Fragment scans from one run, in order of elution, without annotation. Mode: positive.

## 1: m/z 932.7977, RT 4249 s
mz	int
585.5767	0.065
587.5940	0.162
597.6299	0.031
599.5728	0.169
600.6131	0.098
603.6773	0.032
611.6782	0.121
621.5723	0.125
622.5751	0.082
623.5450	0.133
624.6086	0.065
625.6122	0.344
626.6090	0.150
627.6661	0.080
628.6356	0.034
647.6443	0.066
648.7164	0.054
649.5967	1.000
650.5901	0.466
651.5985	0.269
652.6172	0.081
653.6339	0.108
673.6110	0.039
675.6124	0.214
676.5938	0.101
677.7152	0.051
915.0138	0.066
915.8865	0.563

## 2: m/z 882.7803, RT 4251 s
mz	int
297.3496	0.075
315.3874	0.080
379.3851	0.077
427.5080	0.072
471.6805	0.122
525.5284	0.085
529.4190	0.112
535.5007	0.086
542.6901	0.085
553.4821	0.176
555.3175	0.078
563.6946	0.094
571.5224	0.160
599.6490	0.329
600.6540	0.103
601.5040	0.220
602.5809	0.077
603.7676	0.157
625.7207	0.134
626.6212	0.090
627.5400	0.615
629.5546	0.099
643.7142	0.073
757.8927	0.105
771.6876	0.157
773.7297	0.077
791.8701	0.101
865.9147	1.000

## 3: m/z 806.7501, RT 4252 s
mz	int
184.0131	0.796
287.1690	0.414
363.2654	0.143
451.4772	0.101
495.9246	0.142
549.6893	0.520
565.4575	0.124
682.8523	0.690
688.1924	0.161
708.6343	0.510
789.8643	1.000

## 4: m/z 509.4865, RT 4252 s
mz	int
99.1023	0.126
113.0994	0.291
121.0787	0.077
123.1437	0.139
127.0122	0.085
138.1643	0.035
141.1617	0.387
151.1901	0.059
155.1319	0.146
169.1376	0.331
183.1449	0.046
185.1856	0.061
193.2499	0.107
199.1775	0.036
211.2155	0.175
235.1750	0.048
239.2985	0.107
253.2852	0.151
262.2508	0.046
263.2839	0.342
269.2067	0.314
281.2000	1.000
290.2907	0.078
291.2066	0.074
297.3622	0.057
309.3634	0.104
363.2728	0.049
451.0959	0.063

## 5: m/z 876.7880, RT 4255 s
mz	int
313.7219	0.077
338.3812	0.048
507.4583	0.086
549.7377	0.089
557.6094	0.106
565.6162	0.119
575.5273	0.204
576.6134	0.067
577.6320	1.000
579.5389	0.082
601.5779	0.081
602.5281	0.072
605.7762	0.049
606.7955	0.060
621.5555	0.099
642.5729	0.035
649.4388	0.131
688.9619	0.085
691.8734	0.030
764.0237	0.039
778.8986	0.028
841.9280	0.119
859.8474	0.172

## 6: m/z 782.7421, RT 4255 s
mz	int
184.1619	0.200
390.4406	0.207
392.3450	0.184
401.3719	0.180
452.4108	0.146
487.2891	0.144
495.5776	0.513
511.0398	0.172
523.6241	1.000
536.7529	0.207
537.5720	0.454
551.7742	0.485
561.4526	0.140
599.7147	0.209
627.1994	0.205
642.7697	0.120
670.6774	0.156
681.6221	0.421
682.7632	0.346
723.7538	0.839
724.8584	0.642
725.5631	0.134
740.5603	0.232
746.9419	0.316
749.9323	0.125
753.9329	0.143
764.8058	0.393
766.1198	0.647

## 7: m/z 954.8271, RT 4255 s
mz	int
603.6279	0.081
604.5911	0.179
605.5930	0.136
627.6729	0.042
628.7944	0.021
630.6459	0.021
631.7031	0.022
653.6454	0.066
654.5980	0.228
655.6182	0.267
656.7355	0.021
657.6409	0.021
671.5958	0.025
919.8784	0.059
936.9945	0.243
937.8805	1.000

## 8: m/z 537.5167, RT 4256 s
mz	int
99.0814	0.135
123.1664	0.229
124.0567	0.094
125.1174	0.127
127.1520	0.168
137.1135	0.112
141.1880	0.295
151.1085	0.166
169.1662	0.114
193.1458	0.090
211.2008	0.145
221.1229	0.181
225.1422	1.000
226.2487	0.428
239.1712	0.782
253.3080	0.300
263.3120	0.253
281.3060	0.758
282.2446	0.437
289.2898	0.094
291.2806	0.129
297.3114	0.342
307.3788	0.111
308.2900	0.108
309.3750	0.187
343.2392	0.120
453.3463	0.100
505.1970	0.110

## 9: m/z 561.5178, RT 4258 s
mz	int
121.0278	0.108
123.0875	0.081
135.1727	0.064
137.1398	0.107
149.1653	0.124
151.1256	0.052
163.1642	0.108
165.1822	0.070
177.1369	0.105
191.1581	0.079
193.1689	0.043
205.1559	0.079
207.1790	0.075
219.2093	0.086
233.2456	0.056
237.2187	0.104
245.1595	0.050
261.3249	0.059
263.3165	0.066
281.2569	0.123
289.3299	0.397
293.3347	0.080
295.3525	0.087
307.2709	1.000
319.3093	0.104
321.2939	0.060
487.4249	0.089
543.6519	0.105

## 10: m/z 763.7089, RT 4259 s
mz	int
453.6881	0.028
495.4141	0.188
507.4513	1.000
509.4957	0.023
512.2748	0.041
521.5839	0.107
522.6418	0.039
523.7686	0.044
535.5094	0.530
536.4503	0.052
563.6522	0.795
569.4271	0.025
578.0332	0.032
591.5779	0.172
605.3541	0.031
618.6566	0.039
741.7736	0.062
745.6167	0.034

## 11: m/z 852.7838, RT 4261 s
mz	int
524.5663	0.045
525.5598	0.039
550.5753	0.032
551.6048	0.213
552.5786	0.561
553.5468	0.557
577.5741	0.226
578.5946	0.821
579.5630	1.000
580.5723	0.023
606.6248	0.049
607.6274	0.067
793.6228	0.029
835.2252	0.020
835.8358	0.179

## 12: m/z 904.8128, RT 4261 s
mz	int
537.5881	0.081
538.6285	0.122
563.6105	0.040
564.6776	0.061
565.5947	0.227
566.5960	0.497
573.6370	0.025
577.5870	0.028
578.7545	0.021
591.7051	0.163
592.5972	0.338
599.5763	0.055
601.6012	0.063
603.5850	0.260
604.5681	0.778
605.6074	1.000
620.8835	0.036
621.5282	0.092
623.5153	0.111
625.6830	0.029
627.3795	0.028
649.6022	0.202
651.6444	0.028
652.7466	0.033
677.7338	0.030
887.8140	0.335

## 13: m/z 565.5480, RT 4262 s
mz	int
111.1026	0.049
125.1257	0.167
136.0950	0.048
137.1458	0.307
142.1848	0.049
151.1819	0.112
165.1397	0.260
180.2255	0.064
194.1337	0.040
223.2500	0.089
225.2790	0.202
233.2586	0.193
239.1887	1.000
241.2090	0.084
251.2915	0.048
265.3063	0.114
267.2737	0.315
291.2861	0.125
297.2547	0.127
299.2695	0.086
300.2393	0.036
307.3030	0.028
314.2148	0.295
383.3933	0.103
491.4634	0.151
547.3730	0.077

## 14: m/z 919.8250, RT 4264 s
mz	int
296.2391	0.265
307.2911	0.299
576.8448	0.474
589.6174	0.334
592.7882	0.269
599.6572	0.377
609.6801	0.362
613.5103	0.465
615.8435	0.447
623.6549	0.667
624.5941	0.404
626.6235	0.419
631.6820	0.356
637.6376	0.816
638.6568	1.000
639.5952	0.866
647.6271	0.276
649.5901	0.526
650.7499	0.465
729.7246	0.320
737.6365	0.273
782.6136	0.291
857.7781	0.328
873.5480	0.318
883.7421	0.269
901.0867	0.461
902.1138	0.367
902.7499	0.512

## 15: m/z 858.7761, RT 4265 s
mz	int
124.9983	0.029
184.0712	1.000
185.0748	0.190
186.0755	0.059

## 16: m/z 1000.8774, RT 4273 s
mz	int
269.0584	0.129
419.9045	0.301
432.3456	0.128
436.2599	0.151
437.1567	0.110
438.3604	0.102
506.4657	0.119
619.4525	0.139
657.8715	0.170
671.4318	0.347
672.5144	0.362
713.5780	0.173
717.6351	0.341
718.7710	0.141
720.6957	0.130
721.6050	0.116
744.2892	0.133
746.4451	0.205
747.5568	0.100
791.8757	0.117
812.6826	0.162
912.7600	0.362
926.6821	0.156
979.3826	0.163
982.3842	0.626
983.2330	1.000
983.9307	0.145
985.0903	0.089

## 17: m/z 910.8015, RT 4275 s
mz	int
287.2576	0.042
288.2665	0.034
563.6206	0.036
564.5961	0.070
565.6570	0.054
573.6022	0.041
579.6437	0.028
597.6945	0.042
599.6943	0.065
600.5411	0.067
601.5984	0.072
603.6479	0.045
604.4973	0.041
605.7460	0.076
606.6915	0.030
625.6250	0.321
626.6897	0.935
627.5627	1.000
628.6478	0.659
629.6561	0.217
630.5677	0.047
645.5358	0.034
652.4862	0.048
653.6338	0.138
654.6447	0.088
891.9576	0.066
892.8168	0.142
893.8451	0.146

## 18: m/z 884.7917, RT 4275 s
mz	int
109.9834	0.021
124.9990	0.023
184.0712	1.000
185.0748	0.100
186.0756	0.041
577.4870	0.032
579.5147	0.074
580.5287	0.037
600.4982	0.028
601.4986	0.033
602.4992	0.027
627.5172	0.028
628.5262	0.023
709.4733	0.021
745.5235	0.023
820.3429	0.021

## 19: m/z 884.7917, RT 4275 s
mz	int
235.7728	0.074
505.6656	0.065
518.4490	0.029
527.5601	0.036
572.6603	0.059
574.6582	0.029
575.5731	0.262
599.5319	0.066
600.5896	0.380
601.6681	0.298
602.5881	0.044
603.6539	1.000
604.6787	0.057
626.6797	0.061
627.8372	0.220
629.6786	0.256
631.9513	0.086
673.5922	0.055
706.0096	0.059
719.1495	0.022
744.1478	0.041
765.7286	0.061
769.8995	0.147
867.7598	0.346

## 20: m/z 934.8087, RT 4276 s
mz	int
283.2845	0.050
293.1101	0.045
311.2294	0.039
587.5396	0.054
589.6216	1.000
602.6665	0.033
603.6538	0.045
623.6151	0.300
624.4984	0.139
625.5452	0.434
626.6626	0.195
629.4559	0.070
630.8553	0.047
631.6514	0.040
633.5948	0.036
635.6790	0.225
648.3544	0.039
649.5127	0.107
650.7655	0.056
651.5522	0.887
652.6219	0.593
653.6113	0.456
654.6987	0.166
655.6920	0.042
680.7419	0.055
899.7697	0.041
916.9358	0.053
917.9470	0.894

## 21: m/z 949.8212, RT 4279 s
mz	int
311.3205	0.236
506.5407	0.231
518.2869	0.283
552.6991	0.226
604.5376	0.178
605.6109	0.146
606.6691	0.382
619.6808	0.175
637.7072	0.180
638.4432	0.360
639.5555	0.221
653.9615	0.529
668.6145	0.614
670.5927	1.000
678.5977	0.347
695.5734	0.167
702.6018	0.423
782.0686	0.194
828.4309	0.184
845.9225	0.347
850.5674	0.753
877.6541	0.209
878.7101	0.284
909.2225	0.681
915.2474	0.485
931.0875	0.477
932.1687	0.755
932.9395	0.336

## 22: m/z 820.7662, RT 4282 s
mz	int
184.0100	0.560
278.8094	0.141
327.3788	0.230
380.3719	0.148
388.3518	0.139
390.7018	0.147
493.7596	0.314
521.5011	0.644
547.4470	0.433
549.5507	0.790
550.3987	0.145
562.6686	0.134
575.5715	0.611
644.6221	0.262
654.6967	0.135
674.6129	0.266
748.8219	0.138
761.5878	0.149
762.7198	0.181
764.9227	0.189
772.7830	0.141
778.8649	0.560
788.8435	0.598
790.1466	0.276
792.7655	0.143
802.7064	1.000
803.6271	0.131
805.5050	0.219

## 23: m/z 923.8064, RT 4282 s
mz	int
301.2426	0.112
529.5672	0.111
538.7526	0.146
557.6763	0.131
559.7059	0.107
569.4879	0.186
591.6331	0.348
593.6147	0.331
601.3817	0.206
625.7050	0.108
639.6515	0.736
641.8668	0.343
643.0546	0.101
653.7168	0.164
655.7708	0.139
828.6505	0.179
831.9109	0.188
840.0826	0.253
849.9164	0.119
852.8492	0.229
864.7261	0.160
878.0452	0.132
883.3779	0.138
884.1498	0.117
887.9725	0.168
899.6477	0.109
905.8201	1.000
907.1162	0.155

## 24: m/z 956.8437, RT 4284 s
mz	int
601.5892	0.036
602.7119	0.051
603.5686	0.073
604.5833	0.055
605.6100	0.054
627.5637	0.044
628.5841	0.072
629.5885	0.121
630.6088	0.057
631.5880	0.064
632.6633	0.065
633.7064	0.049
655.7230	0.052
656.6119	0.163
657.6003	0.273
658.5610	0.065
659.6538	0.070
673.5910	0.035
683.6846	0.024
921.8286	0.072
939.8135	1.000

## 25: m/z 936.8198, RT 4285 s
mz	int
99.8934	0.110
114.8872	0.103
126.0835	0.112
135.0716	0.113
184.0713	1.000
223.7985	0.114
283.2603	0.198
311.2892	0.178
311.3709	0.130
313.2511	0.225
333.8363	0.127
345.7887	0.146
364.0283	0.131
411.2764	0.151
482.7908	0.148
592.2160	0.122
594.3596	0.110
653.5357	0.133
706.3508	0.127
707.4953	0.151
915.6559	0.149

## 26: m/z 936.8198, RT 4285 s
mz	int
311.3219	0.051
587.6094	0.033
589.6136	0.227
590.5673	0.271
591.5801	0.288
601.6241	0.038
624.5541	0.087
625.7487	0.079
626.7632	0.109
627.5578	0.111
628.5404	0.104
629.6886	0.065
637.6896	0.140
639.6094	0.048
650.7217	0.044
651.6099	0.283
652.5449	0.328
653.5476	0.446
654.6724	0.187
655.6107	0.126
677.8469	0.038
678.6837	0.057
679.6364	0.053
680.6423	0.054
902.0077	0.053
917.8939	0.054
919.1532	0.187
919.8462	1.000

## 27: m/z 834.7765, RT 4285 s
mz	int
106.8754	0.046
163.0049	0.055
184.0711	1.000
185.0745	0.391
186.0760	0.256
290.0434	0.056
394.2101	0.062
399.2090	0.055
452.1447	0.047
552.8862	0.047
614.5576	0.053
678.0358	0.048

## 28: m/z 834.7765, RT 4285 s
mz	int
185.1785	0.152
205.8430	0.192
301.8537	0.151
354.3791	0.107
433.8090	0.166
471.8405	0.589
478.5443	0.141
494.8504	0.133
514.4938	0.178
527.1498	0.156
542.4765	0.135
552.1766	0.136
602.3409	0.173
635.4476	0.547
675.8087	0.137
685.3516	0.174
687.9561	0.277
696.4431	0.169
726.9937	0.335
730.8203	0.222
731.8687	0.187
767.1329	0.248
776.8064	0.219
781.6755	0.103
804.3116	0.167
810.2017	0.324
816.9813	1.000
821.2405	0.137

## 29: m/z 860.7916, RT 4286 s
mz	int
95.0845	0.065
97.1000	0.020
109.1001	0.047
121.1001	0.031
123.1157	0.024
124.9990	0.021
184.0710	1.000
185.0746	0.149
186.0752	0.131
575.4880	0.023

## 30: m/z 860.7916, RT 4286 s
mz	int
210.2543	0.194
243.1498	0.170
273.8287	0.374
284.9192	0.264
313.2208	1.000
340.6622	0.179
356.0412	0.436
359.6731	0.204
430.0171	0.210
512.8273	0.325
523.1202	0.565
525.0197	0.220
564.3783	0.251
574.7517	0.175
576.5970	0.237
578.6257	0.322
604.6832	0.652
605.6101	0.423
631.1794	0.311
663.8798	0.287
722.1571	0.448
747.5304	0.201
769.4479	0.277
773.2965	0.171
780.1425	0.174
842.9755	0.849
844.0518	0.166
857.7289	0.483

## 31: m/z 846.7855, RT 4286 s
mz	int
225.2396	0.021
239.0937	0.049
287.2813	0.051
376.8358	0.029
398.2185	0.029
404.8033	0.038
421.9345	0.040
431.3576	0.024
464.9479	0.040
496.7179	0.022
522.8513	0.033
561.9423	0.022
581.7222	0.085
592.2114	0.100
594.3000	0.096
606.7115	0.044
608.0853	0.021
635.3026	0.059
660.5472	0.023
722.8817	0.028
734.7877	0.075
740.3496	0.032
788.6976	0.027
790.4753	0.057
801.1379	0.096
820.0754	0.033
828.0444	0.086
846.7926	1.000

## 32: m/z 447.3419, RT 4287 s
mz	int
106.0323	0.091
107.8763	0.038
113.8412	0.038
141.1462	0.375
143.0356	0.049
195.1183	0.151
217.1882	0.046
281.0868	0.051
283.7664	0.040
287.3045	0.372
289.2965	1.000
291.3361	0.052
307.2412	0.323
312.8074	0.042
318.7335	0.072
320.9689	0.038
323.0791	0.056
333.1494	0.056
361.4099	0.083
369.4034	0.071
389.3730	0.097
390.8443	0.038
428.8727	0.172
431.1702	0.179
439.4080	0.047
440.7627	0.043

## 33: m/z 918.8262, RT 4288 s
mz	int
589.7048	0.068
590.6494	0.175
591.5751	0.154
592.7578	0.048
603.6052	0.101
604.6106	0.428
605.6088	0.572
617.5706	0.208
618.6039	0.889
619.6041	1.000
621.8180	0.040
631.6744	0.037
632.6919	0.068
633.7048	0.101
636.6665	0.034
644.7281	0.028
645.5508	0.039
646.7662	0.025
647.7950	0.024
883.8119	0.060
900.6921	0.029
901.8479	0.547

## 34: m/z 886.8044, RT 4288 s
mz	int
341.2040	0.066
528.5599	0.230
529.6224	0.065
530.7233	0.070
538.5698	0.068
546.5356	0.060
552.6455	0.107
555.4752	0.154
556.6346	0.104
558.6639	0.061
573.9634	0.141
580.6630	0.115
583.8739	0.053
601.0498	0.076
601.6610	0.462
602.5552	0.969
603.6494	0.266
604.5722	0.281
605.5762	0.054
629.7408	0.581
630.6951	1.000
632.7788	0.094
646.6343	0.050
648.6372	0.114
829.3579	0.047
849.8076	0.077
868.8495	0.899
869.8167	0.092

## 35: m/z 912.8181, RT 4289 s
mz	int
290.3056	0.061
554.5587	0.119
555.7024	0.063
556.5431	0.135
572.5728	0.063
574.6520	0.084
577.5413	0.069
578.5989	0.067
600.6515	0.066
601.6287	0.169
602.6333	0.154
603.6284	0.055
606.5912	0.153
627.6265	0.471
628.5809	0.876
629.7482	0.291
630.6039	0.681
631.6185	0.099
632.7534	0.064
655.6675	0.260
656.5824	0.662
657.4878	0.061
684.7905	0.060
786.7820	0.099
800.7961	0.072
814.9065	0.060
894.8419	1.000
895.9930	0.090

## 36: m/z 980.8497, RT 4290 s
mz	int
339.2505	0.022
574.5364	0.033
575.4071	0.021
599.5499	0.039
601.5775	0.036
603.5316	0.122
627.4725	0.038
629.6328	0.036
631.6597	0.110
632.5682	0.022
633.7085	0.038
634.6429	0.036
635.6140	0.045
653.5766	0.100
655.7660	0.037
657.7041	0.027
681.6674	0.351
683.6630	0.069
685.7216	0.025
709.5247	0.027
945.9003	0.091
961.9421	0.025
963.8093	1.000
964.6376	0.034

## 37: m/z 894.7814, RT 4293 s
mz	int
295.1765	0.045
313.2447	0.235
314.2324	0.091
369.3097	0.076
370.2761	0.057
371.3681	0.046
562.6644	0.038
563.6077	0.803
564.5828	1.000
565.4771	0.039
577.5919	0.043
578.6140	0.045
590.5793	0.041
593.5796	0.045
594.6932	0.051
611.6050	0.423
612.5779	0.641
613.5698	0.054
626.5803	0.049
637.6427	0.064
638.6283	0.131
651.5713	0.256
652.5853	0.335
653.6559	0.145
654.5869	0.227
875.8440	0.061
876.8502	0.213
877.8127	0.041

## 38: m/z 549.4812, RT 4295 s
mz	int
121.0755	0.089
123.0641	0.166
125.0551	0.030
135.1677	0.087
137.0220	0.176
151.1390	0.102
159.1668	0.034
163.1983	0.058
167.1538	0.035
191.2238	0.032
193.2433	0.069
211.2594	0.384
211.9630	0.028
219.2267	0.227
221.2124	0.051
237.1807	0.768
238.2437	0.035
239.3029	0.335
247.2915	0.163
265.3229	1.000
285.2413	0.154
293.2998	0.114
303.2249	0.032
313.2956	0.388
321.3214	0.199
475.5572	0.246
493.5444	0.040
531.6550	0.063

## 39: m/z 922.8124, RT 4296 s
mz	int
311.2831	0.050
577.5793	1.000
590.6448	0.062
591.7281	0.079
592.7269	0.079
600.4613	0.073
606.6276	0.050
611.6902	0.163
612.6272	0.111
614.6174	0.046
618.6233	0.050
623.5143	0.136
625.6528	0.170
626.6388	0.248
627.6207	0.100
638.6376	0.075
639.7327	0.406
640.6215	0.546
641.6210	0.147
642.6768	0.083
649.6372	0.103
651.5841	0.165
653.6093	0.069
654.6404	0.174
665.8063	0.114
666.5325	0.086
904.8101	0.141
905.8168	0.727

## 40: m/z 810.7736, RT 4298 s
mz	int
183.9348	0.025
191.1333	0.031
291.2548	0.071
353.0851	0.023
425.4572	0.036
509.5551	0.176
510.5999	0.192
511.5737	0.085
523.4797	0.088
535.5164	0.118
536.6004	0.242
537.5886	0.487
538.5831	0.171
539.5802	0.120
549.5233	0.022
550.6509	0.054
551.6115	0.305
564.5372	0.193
565.6536	0.359
607.8567	0.034
630.7356	0.032
662.1166	0.049
697.5704	0.029
718.6140	0.057
751.7885	0.046
792.4929	0.051
793.5862	1.000
794.5001	0.056

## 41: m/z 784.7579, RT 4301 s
mz	int
166.0207	0.195
184.0622	0.800
194.1948	0.218
213.0307	0.185
340.2511	0.209
430.9561	0.234
447.4524	0.641
448.3961	0.279
454.4839	0.361
461.3979	0.573
474.3847	0.421
486.3657	0.423
489.3578	0.289
499.9510	0.433
502.2948	0.637
504.5999	0.441
528.6050	0.373
542.6686	0.420
545.3102	0.263
600.7974	0.582
603.8070	0.202
653.7971	0.287
655.0746	0.555
672.6134	0.470
725.4880	0.322
727.8562	0.311
766.8750	1.000
767.9763	0.325

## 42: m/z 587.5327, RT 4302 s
mz	int
149.0927	0.155
151.1695	0.107
163.0964	0.220
165.1691	0.102
177.1444	0.168
191.1313	0.118
205.1631	0.121
209.1752	0.099
219.2121	0.127
245.2649	0.090
263.3091	0.096
289.2645	0.640
305.3611	0.213
307.2868	1.000
319.3551	0.271
321.2910	0.182
431.4875	0.117
433.5076	0.087
445.4495	0.095
461.4724	0.100
473.6700	0.093
475.4629	0.138
489.5080	0.114
527.4971	0.133
529.5697	0.446
531.5619	0.186
551.6118	0.122
569.6188	0.522

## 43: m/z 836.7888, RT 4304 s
mz	int
474.5298	0.045
475.6864	0.041
508.6976	0.029
509.4923	0.046
535.6994	0.097
536.6179	0.161
537.5954	0.425
538.7233	0.143
539.7402	0.138
549.6021	0.072
550.4888	0.026
551.5754	0.118
561.6613	0.043
562.6383	0.214
563.5979	0.859
564.6776	0.137
565.6144	0.329
566.6322	0.036
576.6748	0.048
577.7136	0.097
578.4869	0.031
591.0537	0.051
591.7319	0.027
651.7073	0.077
776.4878	0.080
801.0563	0.029
819.8799	1.000
820.8060	0.034

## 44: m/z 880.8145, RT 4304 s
mz	int
551.5997	0.112
552.5677	0.289
553.5779	0.269
577.5458	0.199
578.5657	0.743
579.5927	0.944
580.5825	0.698
581.5901	0.708
605.5939	0.211
606.6023	0.759
607.5889	1.000
608.4740	0.022
634.7216	0.023
635.6336	0.027
863.8024	0.310

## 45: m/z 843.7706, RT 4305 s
mz	int
281.2543	0.067
291.3552	0.023
313.2983	0.062
361.3998	0.025
431.4419	0.031
433.4291	0.027
503.4920	0.024
513.6169	0.096
527.5415	0.086
529.5746	0.053
531.5037	0.070
561.5542	0.213
563.5358	0.096
569.5710	0.026
573.4536	0.038
575.5377	0.045
583.5919	0.029
587.5382	1.000
589.6464	0.123
601.5535	0.352
603.6658	0.049
615.6534	0.072
745.8572	0.039
751.8582	0.038
769.7617	0.074
825.8149	0.313
826.8351	0.027
843.7684	0.303

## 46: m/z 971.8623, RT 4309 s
mz	int
453.5445	0.196
479.5165	0.421
583.5221	0.241
588.6801	0.254
629.0178	0.286
643.5846	0.765
661.6002	0.179
670.7198	0.234
673.1918	0.361
673.7934	0.272
695.1210	0.220
715.4714	0.165
721.7891	0.296
745.0469	0.183
777.4703	0.207
815.8306	0.166
845.6813	0.235
867.8123	0.329
886.9865	0.172
894.7905	0.190
899.2277	0.175
911.0997	0.153
915.2677	0.288
929.2063	0.523
936.4426	0.379
953.1105	1.000
954.0021	0.804
955.0493	0.796

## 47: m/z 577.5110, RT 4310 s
mz	int
121.0316	0.028
123.0353	0.053
135.0563	0.085
137.0392	0.059
139.0472	0.022
149.0339	0.068
151.0840	0.073
163.0945	0.035
165.0890	0.055
177.2007	0.026
191.1043	0.030
221.2054	0.058
237.2585	0.028
239.1788	0.446
247.1936	0.242
265.2030	1.000
297.3132	0.026
303.2282	0.020
313.2525	0.249
321.2348	0.230
339.2561	0.022
503.4858	0.121
521.5507	0.026

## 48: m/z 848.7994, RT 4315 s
mz	int
273.2512	0.532
291.7935	0.235
294.7354	0.312
328.0201	0.205
331.8885	0.146
373.1037	0.169
397.6737	0.155
425.9388	0.575
441.0082	0.348
489.8837	0.162
521.5309	0.128
542.4247	0.260
549.5957	1.000
551.7524	0.212
553.0645	0.179
575.2846	0.151
655.6204	0.179
659.4291	0.158
713.0885	0.198
724.3770	0.221
731.2845	0.224
752.5399	0.987
758.8304	0.166
765.6315	0.185
784.3147	0.457
804.9160	0.358
830.9049	0.801
845.7922	0.425

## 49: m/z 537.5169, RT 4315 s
mz	int
127.1133	0.105
137.1522	0.079
139.1338	0.055
141.1068	0.221
151.1970	0.031
155.2013	0.319
169.1794	0.068
183.2348	0.029
208.0349	0.028
211.1196	0.112
221.2356	0.134
225.2778	0.168
226.1481	0.036
236.1973	0.028
239.1945	0.346
253.2749	0.054
257.0935	0.030
263.2552	0.607
281.3149	1.000
297.3602	0.663
308.3250	0.039
315.7148	0.030
327.1268	0.035
482.3524	0.040
510.4726	0.061
514.1622	0.068
517.9115	0.026
531.3980	0.039

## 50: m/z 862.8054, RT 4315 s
mz	int
232.1065	0.154
257.3190	0.118
455.2090	0.135
472.3636	0.100
516.1868	0.165
550.5537	0.160
551.6145	0.082
552.7490	0.103
565.5574	0.098
572.8478	0.093
577.4751	0.623
578.5126	0.131
579.6678	0.578
580.6202	0.977
585.6792	0.074
605.6464	0.694
606.7220	1.000
611.4783	0.087
635.1675	0.064
731.6472	0.087
764.6355	0.091
775.1320	0.080
787.1227	0.084
811.2697	0.060
834.2018	0.077
841.8781	0.095
844.6721	0.486
845.8013	0.460

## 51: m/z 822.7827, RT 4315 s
mz	int
201.1870	0.131
372.7721	0.125
379.2901	0.152
479.8846	0.615
490.4041	0.121
496.5941	0.114
502.1877	0.245
506.2405	0.388
524.6600	1.000
536.5902	0.355
539.4198	0.121
549.6077	0.693
551.8702	0.164
552.6133	0.579
553.3737	0.454
569.3796	0.258
577.4911	0.787
613.1432	0.091
672.3009	0.243
688.8693	0.121
695.1581	0.082
725.4594	0.171
743.0988	0.193
749.6628	0.435
763.8822	0.132
765.1543	0.361
802.1788	0.144
806.6063	0.601

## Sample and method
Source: Homo sapiens
MS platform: LTQ Orbitrap Velos
Treatment: pandemic H1N1 influenza virus (Cal04)
Strain: Calu-3
Method: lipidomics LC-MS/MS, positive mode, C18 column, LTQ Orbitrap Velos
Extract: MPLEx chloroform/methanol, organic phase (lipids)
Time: 12 h
Material: cultured lung cells, lipid extract
Project: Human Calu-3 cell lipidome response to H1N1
